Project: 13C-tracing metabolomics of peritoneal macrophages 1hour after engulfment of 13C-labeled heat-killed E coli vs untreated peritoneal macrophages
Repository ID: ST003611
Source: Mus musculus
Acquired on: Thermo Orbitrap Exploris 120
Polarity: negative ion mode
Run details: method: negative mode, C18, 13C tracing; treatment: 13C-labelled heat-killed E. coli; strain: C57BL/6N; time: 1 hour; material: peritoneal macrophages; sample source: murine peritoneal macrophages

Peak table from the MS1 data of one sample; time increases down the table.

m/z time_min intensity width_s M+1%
74.025 0.59 2.5e5 19 -
98.967 0.59 2.4e5 3 -
454.066 0.59 1.9e5 1 -
211.929 0.59 1.7e5 3 -
218.078 0.59 1.5e5 2 -
336.994 0.59 1.2e5 1 -
189.004 0.60 7.3e5 1 -
217.003 0.60 4.9e5 3 -
445.981 0.60 4.7e5 1 -
205.083 0.60 4.6e5 2 -
411.732 0.60 2.2e5 1 -
161.057 0.60 1.8e5 2 -
173.082 0.60 1.7e5 1 -
246.110 0.60 1.6e5 1 -
161.009 0.60 1.4e5 1 -
471.071 0.60 9.1e5 1 -
126.965 0.60 7.1e5 20 -
214.049 0.60 5.8e5 1 -
175.072 0.60 5.3e5 3 -
243.966 0.60 3.5e5 2 -
216.099 0.60 3.4e5 2 -
242.027 0.60 3.0e5 2 -
288.929 0.60 3.0e5 1 -
196.112 0.60 2.6e5 2 -
309.109 0.60 2.1e5 1 -
219.099 0.60 1.6e5 1 -
202.083 0.60 1.6e5 2 -
219.065 0.60 1.4e5 1 -
260.125 0.60 9.4e4 2 -
334.126 0.60 9.2e4 2 -
295.094 0.60 9.0e4 2 -
74.025 0.60 8.9e5 2 -
540.054 0.60 7.4e5 1 -
221.984 0.60 7.0e5 2 -
698.079 0.60 4.7e5 1 -
83.025 0.60 4.5e5 4 -
787.117 0.60 4.5e5 1 -
242.080 0.60 4.4e5 2 -
760.079 0.60 4.3e5 1 -
260.023 0.60 3.5e5 1 -
